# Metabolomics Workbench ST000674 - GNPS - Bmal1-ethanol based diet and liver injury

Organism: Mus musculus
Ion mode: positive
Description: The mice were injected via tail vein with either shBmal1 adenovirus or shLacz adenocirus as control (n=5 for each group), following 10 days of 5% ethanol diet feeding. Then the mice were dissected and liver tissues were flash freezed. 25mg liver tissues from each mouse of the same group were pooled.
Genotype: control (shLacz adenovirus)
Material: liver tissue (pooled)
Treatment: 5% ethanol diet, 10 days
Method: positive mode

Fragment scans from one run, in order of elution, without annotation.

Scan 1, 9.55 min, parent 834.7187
575.504 = 1.00
577.520 = 0.74
834.717 = 0.56
603.536 = 0.23
549.488 = 0.09
817.690 = 0.05
561.452 = 0.05
184.074 = 0.03
88.114 = 0.02
535.437 = 0.02
313.275 = 0.01
563.467 = 0.01

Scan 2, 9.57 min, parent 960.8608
960.848 = 1.00
649.518 = 0.14
88.114 = 0.13
943.741 = 0.06
625.517 = 0.05
599.506 = 0.04
615.499 = 0.04
623.501 = 0.03
647.500 = 0.03
639.503 = 0.03
873.711 = 0.02
313.273 = 0.02
339.285 = 0.01
601.511 = 0.01

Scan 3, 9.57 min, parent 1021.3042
1021.302 = 1.00
603.518 = 0.03
1003.881 = 0.02
59.061 = 0.02
59.072 = 0.01
1004.686 = 0.01
1002.861 = 0.01
1003.895 = 0.01
102.129 = 0.01
767.445 = 0.01

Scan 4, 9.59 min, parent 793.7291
578.516 = 1.00
521.448 = 0.97
652.537 = 0.94
494.426 = 0.87
577.510 = 0.85
520.440 = 0.79
495.431 = 0.78
576.502 = 0.75
493.414 = 0.71
522.452 = 0.70
549.482 = 0.62
550.482 = 0.60
519.433 = 0.52
548.470 = 0.49

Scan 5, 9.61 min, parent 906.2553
906.261 = 1.00
606.518 = 0.24
429.089 = 0.23
355.072 = 0.15
605.517 = 0.12
889.706 = 0.10
341.020 = 0.08
604.539 = 0.08
632.539 = 0.06
575.501 = 0.05
281.052 = 0.05
577.510 = 0.05
607.523 = 0.05
221.084 = 0.04

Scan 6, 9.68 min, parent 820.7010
803.699 = 1.00
577.512 = 0.71
523.460 = 0.67
521.451 = 0.64
548.469 = 0.53
575.493 = 0.43
522.454 = 0.43
549.475 = 0.42
733.552 = 0.40
551.486 = 0.35
578.513 = 0.35
545.453 = 0.32
519.440 = 0.30
524.465 = 0.28

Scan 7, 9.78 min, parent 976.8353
976.830 = 1.00
102.129 = 0.12
88.114 = 0.04
958.856 = 0.02
941.832 = 0.02
100.113 = 0.01
74.099 = 0.01
959.824 = 0.01
959.727 = 0.01
577.524 = 0.01
587.520 = 0.01
959.887 = 0.01
603.523 = 0.01
625.522 = 0.01

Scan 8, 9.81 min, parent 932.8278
633.543 = 1.00
603.536 = 0.45
599.501 = 0.43
635.501 = 0.40
915.743 = 0.23
914.829 = 0.13
88.114 = 0.10
575.502 = 0.05
337.272 = 0.05
605.523 = 0.05
915.804 = 0.05
637.513 = 0.04
601.518 = 0.04
132.137 = 0.04

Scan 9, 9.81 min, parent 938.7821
938.787 = 1.00
577.518 = 0.52
603.533 = 0.13
88.114 = 0.10
921.754 = 0.09
665.511 = 0.05
639.498 = 0.05
903.731 = 0.05
627.534 = 0.05
549.487 = 0.04
575.504 = 0.04
601.517 = 0.04
623.504 = 0.02
313.274 = 0.02

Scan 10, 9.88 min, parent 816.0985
184.072 = 1.00
758.570 = 0.08
577.519 = 0.06
549.484 = 0.05
798.761 = 0.03
573.471 = 0.03
125.002 = 0.03
797.690 = 0.02
782.555 = 0.02
781.659 = 0.02

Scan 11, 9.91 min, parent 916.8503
603.534 = 1.00
605.541 = 0.40
604.536 = 0.35
617.513 = 0.34
899.762 = 0.20
575.503 = 0.19
88.114 = 0.17
601.516 = 0.17
577.518 = 0.12
602.522 = 0.09
579.524 = 0.05
339.289 = 0.04
645.545 = 0.04
89.117 = 0.03

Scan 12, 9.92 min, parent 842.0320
577.517 = 1.00
571.467 = 0.75
575.514 = 0.50
184.069 = 0.42
575.487 = 0.33
825.683 = 0.30
823.831 = 0.30
776.546 = 0.19
543.434 = 0.16
545.471 = 0.08

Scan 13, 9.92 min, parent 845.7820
574.490 = 1.00
548.475 = 0.70
573.487 = 0.64
828.716 = 0.60
550.492 = 0.54
547.472 = 0.48
572.476 = 0.47
600.508 = 0.46
576.507 = 0.42
546.461 = 0.34
549.488 = 0.32
571.473 = 0.24
602.523 = 0.21
575.504 = 0.21

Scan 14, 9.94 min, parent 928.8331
928.826 = 1.00
102.129 = 0.24
911.715 = 0.04
601.520 = 0.03
910.866 = 0.03
74.099 = 0.03
603.542 = 0.02
591.536 = 0.02
599.498 = 0.01
623.495 = 0.01
910.833 = 0.01
648.616 = 0.01
575.504 = 0.01
621.485 = 0.01

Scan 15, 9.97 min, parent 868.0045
579.527 = 1.00
578.526 = 0.64
523.468 = 0.48
551.499 = 0.36
623.494 = 0.31
580.526 = 0.30
552.506 = 0.25
116.144 = 0.24
577.525 = 0.24
88.115 = 0.23
595.472 = 0.22
593.519 = 0.17
851.723 = 0.16
850.696 = 0.16

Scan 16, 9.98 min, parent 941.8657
88.114 = 1.00
578.524 = 0.47
577.519 = 0.27
924.775 = 0.11
89.117 = 0.11
604.537 = 0.08
630.554 = 0.08
668.533 = 0.07
603.540 = 0.05
906.761 = 0.05
642.518 = 0.04
629.552 = 0.03
667.535 = 0.03
628.540 = 0.03

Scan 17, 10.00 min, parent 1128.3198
1128.318 = 1.00
429.088 = 0.14
355.071 = 0.13
281.051 = 0.05
221.084 = 0.04
503.110 = 0.04
341.020 = 0.04
1111.284 = 0.03
295.103 = 0.02
577.123 = 0.01
415.037 = 0.01
207.031 = 0.01
369.126 = 0.01
267.002 = 0.01

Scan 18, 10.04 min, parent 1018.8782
1018.866 = 1.00
116.144 = 0.15
88.114 = 0.12
89.115 = 0.02
719.574 = 0.02
1001.784 = 0.01
846.745 = 0.01
629.556 = 0.01
577.511 = 0.01
1015.592 = 0.01
102.128 = 0.01
1001.694 = 0.01
651.534 = 0.01
627.531 = 0.01

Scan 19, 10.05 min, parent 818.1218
184.072 = 1.00
521.469 = 0.96
551.506 = 0.63
577.520 = 0.49
547.459 = 0.32
547.483 = 0.32
519.443 = 0.31
760.580 = 0.28
577.538 = 0.24
523.457 = 0.23
523.482 = 0.23
521.449 = 0.23
521.437 = 0.15
185.077 = 0.05

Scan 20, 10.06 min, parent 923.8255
906.761 = 1.00
626.522 = 0.59
652.537 = 0.47
624.507 = 0.47
576.507 = 0.45
602.522 = 0.37
625.519 = 0.29
575.503 = 0.26
623.502 = 0.23
600.506 = 0.23
574.491 = 0.21
651.534 = 0.20
601.519 = 0.20
573.488 = 0.14

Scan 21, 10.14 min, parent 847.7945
576.506 = 1.00
574.492 = 0.81
550.491 = 0.63
575.504 = 0.57
548.476 = 0.47
573.489 = 0.43
549.488 = 0.38
602.524 = 0.27
547.473 = 0.26
830.733 = 0.22
578.523 = 0.17
601.520 = 0.11
577.520 = 0.08
604.539 = 0.06

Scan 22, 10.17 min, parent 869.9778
782.571 = 1.00
852.711 = 0.53
548.481 = 0.42
574.499 = 0.42
572.482 = 0.41
598.486 = 0.37
523.487 = 0.35
547.481 = 0.33
782.542 = 0.32
604.533 = 0.31
184.075 = 0.24
602.505 = 0.17
576.522 = 0.17
571.470 = 0.17

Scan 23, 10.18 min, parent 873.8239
576.506 = 1.00
600.507 = 0.92
856.747 = 0.89
574.491 = 0.83
602.522 = 0.74
575.503 = 0.74
578.522 = 0.71
599.504 = 0.58
573.488 = 0.56
577.519 = 0.46
601.520 = 0.42
838.738 = 0.16
604.540 = 0.11
261.223 = 0.09

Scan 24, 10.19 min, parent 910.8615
589.519 = 1.00
577.520 = 0.88
893.760 = 0.64
611.504 = 0.55
637.519 = 0.48
625.520 = 0.27
892.849 = 0.16
339.291 = 0.11
563.504 = 0.11
613.520 = 0.08
299.237 = 0.07
287.237 = 0.07
313.274 = 0.07
575.504 = 0.07

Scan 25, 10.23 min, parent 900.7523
601.513 = 1.00
883.767 = 0.94
603.529 = 0.76
600.508 = 0.67
602.523 = 0.52
605.542 = 0.40
604.539 = 0.36
627.528 = 0.33
577.512 = 0.31
576.508 = 0.27
626.523 = 0.22
599.504 = 0.20
575.504 = 0.15
629.544 = 0.15

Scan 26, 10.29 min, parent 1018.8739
1001.702 = 1.00
1018.871 = 0.55
576.502 = 0.18
550.483 = 0.17
88.114 = 0.16
575.506 = 0.14
676.450 = 0.10
1000.685 = 0.08
577.493 = 0.08
1000.743 = 0.04
880.730 = 0.04

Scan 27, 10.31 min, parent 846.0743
549.493 = 1.00
758.567 = 0.42
577.510 = 0.25
573.488 = 0.23
758.602 = 0.20
572.464 = 0.20
548.511 = 0.20
546.463 = 0.20
574.490 = 0.15
184.073 = 0.11
575.514 = 0.10
547.471 = 0.09
577.536 = 0.05
549.518 = 0.05

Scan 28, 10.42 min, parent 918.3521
918.352 = 1.00
613.892 = 0.94
614.897 = 0.09
612.888 = 0.09
88.113 = 0.07
577.521 = 0.04
575.504 = 0.02
573.491 = 0.01
611.886 = 0.01

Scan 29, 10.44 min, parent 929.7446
912.802 = 1.00
629.544 = 0.83
630.549 = 0.79
628.539 = 0.42
605.542 = 0.41
604.538 = 0.39
579.527 = 0.32
655.559 = 0.28
606.546 = 0.27
656.563 = 0.26
578.523 = 0.23
580.531 = 0.21
603.530 = 0.19
894.792 = 0.14

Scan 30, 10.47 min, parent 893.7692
893.760 = 1.00
577.519 = 0.63
551.500 = 0.17
806.574 = 0.15
833.768 = 0.15
591.538 = 0.09
589.524 = 0.08
833.740 = 0.06
59.063 = 0.05
578.517 = 0.05
594.540 = 0.03
576.501 = 0.03
552.516 = 0.03
60.083 = 0.03

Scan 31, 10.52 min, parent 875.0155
575.504 = 1.00
601.519 = 0.62
577.519 = 0.54
603.536 = 0.33
857.758 = 0.10
263.237 = 0.02
839.756 = 0.02
339.289 = 0.02
265.251 = 0.01

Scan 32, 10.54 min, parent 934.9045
102.129 = 1.00
74.098 = 0.36
603.533 = 0.08
75.101 = 0.06
916.906 = 0.06
635.514 = 0.06
88.114 = 0.05
589.563 = 0.05
902.804 = 0.04
902.784 = 0.04
917.768 = 0.04

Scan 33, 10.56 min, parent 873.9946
576.507 = 1.00
602.523 = 0.76
574.492 = 0.69
575.503 = 0.52
600.508 = 0.45
856.748 = 0.39
573.492 = 0.37
601.519 = 0.36
578.526 = 0.16
599.503 = 0.16
577.521 = 0.09
786.596 = 0.09
758.571 = 0.05
838.749 = 0.04

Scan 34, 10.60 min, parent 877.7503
578.520 = 1.00
604.536 = 0.81
577.517 = 0.74
603.532 = 0.54
860.777 = 0.10
576.507 = 0.08
580.535 = 0.05
265.253 = 0.04
575.504 = 0.04
606.550 = 0.04
579.533 = 0.03
266.256 = 0.02
874.992 = 0.02
339.290 = 0.02

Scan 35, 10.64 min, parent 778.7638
761.738 = 1.00
778.762 = 0.26
239.237 = 0.11
255.233 = 0.04
116.143 = 0.02
505.506 = 0.02
237.223 = 0.02
519.483 = 0.02
523.509 = 0.01
743.617 = 0.01
257.247 = 0.01
219.209 = 0.01

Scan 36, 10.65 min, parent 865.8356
592.539 = 1.00
578.524 = 0.70
566.523 = 0.68
591.536 = 0.43
577.520 = 0.36
565.519 = 0.25
564.506 = 0.11
606.555 = 0.09
552.506 = 0.07
563.507 = 0.06
580.539 = 0.05
605.549 = 0.04
551.508 = 0.03
579.533 = 0.02

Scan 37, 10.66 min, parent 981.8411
682.587 = 1.00
964.844 = 0.79
604.539 = 0.49
681.584 = 0.43
603.536 = 0.31
632.573 = 0.15
654.557 = 0.12
684.602 = 0.08
946.836 = 0.06
658.587 = 0.06
631.565 = 0.06
343.299 = 0.06
653.553 = 0.05
635.591 = 0.04

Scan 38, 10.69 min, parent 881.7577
607.558 = 1.00
580.533 = 0.95
579.528 = 0.93
608.561 = 0.93
581.542 = 0.65
582.545 = 0.52
606.555 = 0.51
578.524 = 0.46
577.520 = 0.16
605.549 = 0.11
553.511 = 0.11
599.504 = 0.08
552.507 = 0.07
554.514 = 0.07

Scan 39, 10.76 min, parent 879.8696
606.554 = 1.00
578.523 = 0.88
580.538 = 0.77
605.550 = 0.62
577.520 = 0.59
579.534 = 0.52
550.491 = 0.05
862.795 = 0.04
552.508 = 0.04
608.571 = 0.03
549.489 = 0.03
877.003 = 0.02
265.254 = 0.02
551.505 = 0.02

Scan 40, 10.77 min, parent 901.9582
602.523 = 1.00
601.519 = 0.51
604.538 = 0.49
603.535 = 0.25
884.778 = 0.20
578.523 = 0.07
628.537 = 0.07
577.517 = 0.03
866.767 = 0.03
627.534 = 0.03
630.553 = 0.02
576.506 = 0.02
339.288 = 0.02
600.509 = 0.02

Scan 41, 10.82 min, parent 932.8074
633.574 = 1.00
632.570 = 0.89
605.542 = 0.50
604.539 = 0.49
631.565 = 0.38
603.531 = 0.37
635.590 = 0.27
634.587 = 0.23
602.523 = 0.22
915.831 = 0.20
659.589 = 0.11
630.555 = 0.10
658.584 = 0.08
577.511 = 0.07

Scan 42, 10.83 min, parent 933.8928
633.574 = 1.00
634.579 = 0.91
632.570 = 0.57
605.543 = 0.49
604.536 = 0.43
606.546 = 0.40
603.529 = 0.27
635.590 = 0.22
916.834 = 0.21
631.563 = 0.21
636.592 = 0.20
602.523 = 0.12
660.593 = 0.10
659.591 = 0.07

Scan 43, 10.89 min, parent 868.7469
868.745 = 1.00
581.542 = 0.49
580.539 = 0.43
579.531 = 0.12
597.484 = 0.07
851.713 = 0.07
547.473 = 0.06
523.473 = 0.06
573.487 = 0.05
571.468 = 0.04
601.522 = 0.04
549.490 = 0.03
575.507 = 0.03
623.501 = 0.03

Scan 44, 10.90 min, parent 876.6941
577.517 = 1.00
603.533 = 0.80
576.507 = 0.13
859.774 = 0.10
605.543 = 0.08
579.525 = 0.08
575.504 = 0.07
602.523 = 0.07
578.524 = 0.06
265.253 = 0.05
604.542 = 0.04
339.290 = 0.02
601.518 = 0.02
239.238 = 0.02

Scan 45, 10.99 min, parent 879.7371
579.528 = 1.00
580.534 = 0.87
606.552 = 0.85
578.524 = 0.81
605.544 = 0.64
577.521 = 0.30
604.541 = 0.24
603.533 = 0.06
862.789 = 0.05
597.492 = 0.02
575.504 = 0.02
552.508 = 0.02
623.504 = 0.02

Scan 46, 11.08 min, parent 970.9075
88.113 = 1.00
625.517 = 0.29
649.615 = 0.14
649.522 = 0.13
953.847 = 0.09
671.601 = 0.08
623.506 = 0.07
953.763 = 0.07
603.538 = 0.06
116.144 = 0.06
601.522 = 0.04
647.598 = 0.04
673.610 = 0.04
577.522 = 0.04

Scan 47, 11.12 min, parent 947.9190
648.601 = 1.00
88.114 = 0.70
647.598 = 0.43
604.538 = 0.39
674.617 = 0.30
602.522 = 0.25
576.507 = 0.25
603.535 = 0.23
650.618 = 0.18
676.631 = 0.17
575.504 = 0.16
601.517 = 0.16
673.617 = 0.10
930.765 = 0.09

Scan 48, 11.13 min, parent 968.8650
968.856 = 1.00
88.113 = 0.13
623.505 = 0.09
951.850 = 0.02
621.607 = 0.02
668.601 = 0.02
619.606 = 0.01
646.608 = 0.01
603.525 = 0.01
647.607 = 0.01
669.600 = 0.01
647.636 = 0.01
695.498 = 0.01
951.880 = 0.01

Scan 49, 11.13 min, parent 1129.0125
1129.010 = 1.00
855.745 = 0.42
577.520 = 0.25
829.730 = 0.24
575.504 = 0.19
603.535 = 0.12
1111.981 = 0.07
831.741 = 0.06
857.766 = 0.06
601.521 = 0.04
573.490 = 0.04
599.501 = 0.03
827.715 = 0.02
549.487 = 0.02

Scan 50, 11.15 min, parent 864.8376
591.566 = 1.00
565.554 = 0.87
577.520 = 0.40
563.532 = 0.19
847.813 = 0.14
564.505 = 0.11
579.527 = 0.09
605.548 = 0.08
593.587 = 0.08
590.526 = 0.05
578.526 = 0.05
604.538 = 0.04
619.605 = 0.03
549.495 = 0.03

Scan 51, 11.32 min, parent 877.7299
578.521 = 1.00
604.537 = 0.83
577.518 = 0.77
603.534 = 0.54
860.779 = 0.10
576.508 = 0.05
265.253 = 0.04
606.549 = 0.03
580.531 = 0.03
579.528 = 0.03
605.547 = 0.02
575.504 = 0.02
266.256 = 0.02
874.988 = 0.02

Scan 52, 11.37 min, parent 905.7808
606.552 = 1.00
605.547 = 0.77
604.539 = 0.54
632.570 = 0.38
578.524 = 0.33
603.536 = 0.23
577.520 = 0.19
631.567 = 0.17
888.805 = 0.09
576.508 = 0.03
623.502 = 0.03
608.566 = 0.02
607.561 = 0.02
634.586 = 0.02

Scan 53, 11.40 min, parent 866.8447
579.534 = 1.00
593.587 = 0.71
565.553 = 0.16
551.504 = 0.07
578.523 = 0.07
592.538 = 0.07
849.821 = 0.06
566.515 = 0.03
567.525 = 0.03
591.536 = 0.02
584.530 = 0.02
577.520 = 0.02
521.458 = 0.02
610.550 = 0.02

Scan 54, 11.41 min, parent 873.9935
576.507 = 1.00
602.523 = 0.73
574.491 = 0.67
575.504 = 0.54
600.507 = 0.50
856.747 = 0.48
573.488 = 0.35
601.520 = 0.34
599.503 = 0.22
578.522 = 0.18
577.518 = 0.09
838.737 = 0.06
604.538 = 0.04
263.238 = 0.03

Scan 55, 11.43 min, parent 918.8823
619.601 = 1.00
621.617 = 0.38
88.114 = 0.33
645.615 = 0.28
603.535 = 0.19
617.582 = 0.12
901.857 = 0.10
59.063 = 0.10
575.500 = 0.07
573.488 = 0.07
647.628 = 0.06
577.523 = 0.05
591.532 = 0.05
631.564 = 0.05

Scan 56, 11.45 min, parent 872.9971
575.503 = 1.00
601.518 = 0.72
573.488 = 0.70
599.503 = 0.51
855.744 = 0.34
577.518 = 0.18
837.730 = 0.05
603.532 = 0.04
263.237 = 0.03
551.502 = 0.03
549.487 = 0.03
339.289 = 0.02
313.274 = 0.02
261.221 = 0.02

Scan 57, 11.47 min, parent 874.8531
575.501 = 1.00
601.517 = 0.83
577.517 = 0.71
603.533 = 0.62
857.759 = 0.26
263.237 = 0.05
265.253 = 0.04
839.746 = 0.04
339.290 = 0.04
576.509 = 0.03
313.274 = 0.02
871.982 = 0.02
574.492 = 0.02
573.488 = 0.02

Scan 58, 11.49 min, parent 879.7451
579.527 = 1.00
580.532 = 0.91
606.550 = 0.87
578.523 = 0.84
605.544 = 0.69
577.518 = 0.35
604.538 = 0.26
603.534 = 0.06
862.786 = 0.05
597.487 = 0.05
623.500 = 0.03
552.503 = 0.02
575.501 = 0.02

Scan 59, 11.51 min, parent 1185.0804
1185.072 = 1.00
885.788 = 0.35
603.534 = 0.20
605.550 = 0.13
883.773 = 0.11
911.807 = 0.10
631.567 = 0.06
1168.048 = 0.06
577.517 = 0.06
857.754 = 0.05
601.517 = 0.05
575.507 = 0.03
629.551 = 0.02
887.800 = 0.02

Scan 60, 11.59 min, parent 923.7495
578.522 = 1.00
577.518 = 0.61
906.760 = 0.37
650.523 = 0.35
624.507 = 0.33
602.524 = 0.20
623.504 = 0.15
601.521 = 0.11
649.515 = 0.11
576.506 = 0.11
626.523 = 0.09
575.504 = 0.07
604.537 = 0.06
311.238 = 0.06

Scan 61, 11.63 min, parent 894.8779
621.618 = 1.00
593.586 = 0.35
549.489 = 0.23
877.857 = 0.11
579.534 = 0.09
551.502 = 0.08
575.504 = 0.08
877.729 = 0.08
623.505 = 0.08
807.574 = 0.07
573.486 = 0.07
621.489 = 0.06
607.562 = 0.04
565.556 = 0.04

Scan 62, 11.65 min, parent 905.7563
606.552 = 1.00
605.547 = 0.74
604.540 = 0.52
632.570 = 0.38
578.524 = 0.33
603.536 = 0.22
577.520 = 0.19
631.567 = 0.17
888.807 = 0.08
576.507 = 0.03
608.567 = 0.02
623.503 = 0.02
634.585 = 0.02
607.563 = 0.02

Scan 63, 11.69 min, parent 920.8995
575.502 = 1.00
621.618 = 0.90
647.633 = 0.63
88.114 = 0.47
619.603 = 0.22
577.519 = 0.22
903.743 = 0.18
647.504 = 0.17
623.504 = 0.16
903.875 = 0.11
649.519 = 0.10
621.488 = 0.09
605.549 = 0.09
599.504 = 0.07

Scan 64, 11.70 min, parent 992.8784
693.665 = 1.00
692.663 = 0.85
719.684 = 0.84
691.654 = 0.78
907.770 = 0.73
718.675 = 0.67
606.552 = 0.61
910.789 = 0.59
578.522 = 0.56
690.649 = 0.46
579.525 = 0.45
607.556 = 0.45
88.113 = 0.29
577.522 = 0.26

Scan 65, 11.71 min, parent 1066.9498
1066.955 = 1.00
1049.928 = 0.58
793.687 = 0.35
177.164 = 0.17
537.447 = 0.12
603.515 = 0.05
899.789 = 0.05
444.377 = 0.03
347.273 = 0.03
669.563 = 0.02
657.562 = 0.02
643.547 = 0.02
121.102 = 0.02
617.530 = 0.02

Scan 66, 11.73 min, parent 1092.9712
1092.973 = 1.00
1075.944 = 0.34
793.687 = 0.14
819.702 = 0.11
177.164 = 0.10
537.448 = 0.08
444.376 = 0.06
925.802 = 0.03
771.726 = 0.02
603.509 = 0.02
347.273 = 0.01
401.323 = 0.01
629.530 = 0.01
285.258 = 0.01

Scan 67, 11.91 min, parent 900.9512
601.519 = 1.00
603.534 = 0.65
883.776 = 0.28
577.521 = 0.16
627.536 = 0.14
865.765 = 0.04
575.505 = 0.04
339.291 = 0.04
599.504 = 0.03
629.551 = 0.03
265.253 = 0.03
579.530 = 0.03
263.238 = 0.03
897.916 = 0.02

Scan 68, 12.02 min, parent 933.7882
634.584 = 1.00
633.579 = 0.58
660.601 = 0.40
604.539 = 0.35
578.524 = 0.30
632.570 = 0.23
606.550 = 0.22
577.517 = 0.21
605.545 = 0.19
603.536 = 0.17
659.597 = 0.15
631.565 = 0.09
916.838 = 0.08
576.507 = 0.03

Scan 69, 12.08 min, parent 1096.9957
797.738 = 1.00
799.754 = 0.74
601.519 = 0.72
1079.982 = 0.30
603.534 = 0.09
825.772 = 0.04
629.550 = 0.03
575.503 = 0.03
1061.989 = 0.02
771.722 = 0.02

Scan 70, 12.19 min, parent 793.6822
793.684 = 1.00
652.539 = 0.40
537.443 = 0.10
177.163 = 0.07
321.256 = 0.05
651.533 = 0.03
603.513 = 0.03
669.550 = 0.03
657.558 = 0.02
185.133 = 0.02
643.544 = 0.01
365.324 = 0.01
413.323 = 0.01
522.459 = 0.01

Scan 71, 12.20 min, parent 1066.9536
1066.952 = 1.00
793.685 = 0.43
1049.926 = 0.26
177.164 = 0.13
537.445 = 0.09
603.510 = 0.06
321.258 = 0.05
669.561 = 0.03
657.561 = 0.03
347.274 = 0.03
365.321 = 0.02
269.226 = 0.02
401.320 = 0.01
121.102 = 0.01

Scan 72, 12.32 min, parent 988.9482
689.643 = 1.00
603.535 = 0.41
688.632 = 0.13
605.544 = 0.09
687.628 = 0.07
661.609 = 0.06
971.908 = 0.06
604.541 = 0.05
906.764 = 0.05
631.565 = 0.05
633.583 = 0.05
715.664 = 0.05
691.656 = 0.04
659.597 = 0.03

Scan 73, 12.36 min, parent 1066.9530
1066.952 = 1.00
1049.928 = 0.34
793.688 = 0.32
537.446 = 0.12
603.514 = 0.12
177.164 = 0.11
899.786 = 0.04
347.275 = 0.04
269.227 = 0.03
657.561 = 0.03
405.352 = 0.02
669.560 = 0.02
643.545 = 0.02
617.528 = 0.02

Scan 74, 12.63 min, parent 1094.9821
1094.989 = 1.00
1077.958 = 0.15
793.686 = 0.10
821.717 = 0.10
177.164 = 0.06
537.446 = 0.04
321.259 = 0.02
603.514 = 0.01
347.274 = 0.01
631.544 = 0.01
269.225 = 0.01
697.590 = 0.01
669.562 = 0.01
405.354 = 0.01

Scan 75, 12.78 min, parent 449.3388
449.343 = 1.00
59.064 = 0.46
389.161 = 0.03
88.113 = 0.02
366.209 = 0.02
432.096 = 0.01
387.192 = 0.01
366.184 = 0.01
345.158 = 0.01
284.994 = 0.01
102.128 = 0.01
367.156 = 0.01
365.122 = 0.01
149.021 = 0.01

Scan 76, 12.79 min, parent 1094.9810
1094.986 = 1.00
1077.959 = 0.18
821.714 = 0.10
793.688 = 0.08
537.446 = 0.05
177.164 = 0.05
631.546 = 0.03
603.515 = 0.03
927.816 = 0.02
347.273 = 0.02
269.226 = 0.01
405.351 = 0.01
401.322 = 0.01
657.561 = 0.01

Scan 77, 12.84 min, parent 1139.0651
1139.068 = 1.00
839.783 = 0.16
841.800 = 0.15
601.518 = 0.13
1122.035 = 0.04
867.814 = 0.02
573.486 = 0.01
813.771 = 0.01
815.780 = 0.01
865.784 = 0.01
629.557 = 0.01

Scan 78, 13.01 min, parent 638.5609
339.290 = 1.00
603.536 = 0.99
621.546 = 0.11
621.313 = 0.10
265.253 = 0.02
341.304 = 0.02
509.189 = 0.02
337.276 = 0.02
565.246 = 0.01
338.279 = 0.01
340.298 = 0.01

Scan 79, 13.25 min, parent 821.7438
821.743 = 1.00
550.493 = 0.19
548.478 = 0.14
576.505 = 0.10
522.461 = 0.10
549.488 = 0.09
547.475 = 0.07
734.571 = 0.05
521.454 = 0.04
575.504 = 0.03
524.473 = 0.03
578.520 = 0.03
523.475 = 0.02
763.607 = 0.02

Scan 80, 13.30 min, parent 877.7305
578.523 = 1.00
604.539 = 0.64
577.519 = 0.55
603.535 = 0.29
860.775 = 0.04
576.506 = 0.02
606.545 = 0.02
265.252 = 0.02
580.536 = 0.02
579.526 = 0.01
575.500 = 0.01

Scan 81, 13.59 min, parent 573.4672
573.466 = 1.00
59.064 = 0.19
455.220 = 0.01
269.223 = 0.01

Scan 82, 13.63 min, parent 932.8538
932.860 = 1.00
633.581 = 0.19
632.574 = 0.06
605.547 = 0.06
659.601 = 0.05
603.533 = 0.05
577.518 = 0.05
631.563 = 0.04
604.538 = 0.03
915.842 = 0.02
74.098 = 0.01
650.538 = 0.01
635.611 = 0.01

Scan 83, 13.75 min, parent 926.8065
926.815 = 1.00
627.535 = 0.17
909.789 = 0.09
603.535 = 0.09
605.549 = 0.05
577.519 = 0.04
653.551 = 0.04
629.551 = 0.03
601.519 = 0.02
625.521 = 0.02
891.783 = 0.01
604.543 = 0.01
626.522 = 0.01
339.290 = 0.01

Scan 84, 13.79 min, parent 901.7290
602.523 = 1.00
601.520 = 0.49
901.717 = 0.48
604.539 = 0.43
603.535 = 0.21
884.778 = 0.17
628.538 = 0.05
578.522 = 0.05
577.518 = 0.03
866.772 = 0.02
627.534 = 0.02
339.289 = 0.02
630.553 = 0.02
576.508 = 0.01

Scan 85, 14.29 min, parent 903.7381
604.538 = 1.00
603.535 = 0.50
903.734 = 0.17
886.793 = 0.06
606.554 = 0.03
602.524 = 0.03
630.554 = 0.02
605.546 = 0.02
576.509 = 0.02
601.520 = 0.02
265.252 = 0.01
578.524 = 0.01
629.548 = 0.01
632.571 = 0.01

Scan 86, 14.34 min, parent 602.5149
602.517 = 1.00
88.113 = 0.37
417.261 = 0.05
525.223 = 0.02
416.260 = 0.02
537.255 = 0.02
133.086 = 0.02
555.266 = 0.01
415.245 = 0.01
585.432 = 0.01
89.060 = 0.01
177.114 = 0.01

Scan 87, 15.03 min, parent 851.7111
851.711 = 1.00
578.524 = 0.29
577.521 = 0.13
552.507 = 0.11
551.504 = 0.06
623.502 = 0.02
764.523 = 0.02
816.666 = 0.01
597.484 = 0.01
800.632 = 0.01
550.494 = 0.01
834.760 = 0.01
579.534 = 0.01
580.530 = 0.01

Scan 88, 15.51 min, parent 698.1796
638.159 = 1.00
698.180 = 0.50
594.168 = 0.19
521.142 = 0.12
656.172 = 0.07
498.154 = 0.02
579.150 = 0.02
550.179 = 0.01

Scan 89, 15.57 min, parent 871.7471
871.749 = 1.00
784.583 = 0.13
574.492 = 0.09
600.506 = 0.07
854.726 = 0.05
576.506 = 0.04
808.482 = 0.04
573.487 = 0.04
575.507 = 0.03
599.504 = 0.03
813.621 = 0.02
550.495 = 0.02
598.502 = 0.02
572.483 = 0.02

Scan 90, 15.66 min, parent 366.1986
279.094 = 1.00
88.114 = 0.49
366.198 = 0.27
201.046 = 0.12
331.247 = 0.03
263.018 = 0.02
223.109 = 0.02
314.924 = 0.01
348.974 = 0.01
331.953 = 0.01
296.915 = 0.01
282.180 = 0.01

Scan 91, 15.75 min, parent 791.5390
791.541 = 1.00
650.523 = 0.34
616.178 = 0.11
748.503 = 0.04
606.550 = 0.03
649.525 = 0.02
184.073 = 0.02
628.534 = 0.01
748.474 = 0.01
668.555 = 0.01
164.010 = 0.01
186.081 = 0.01
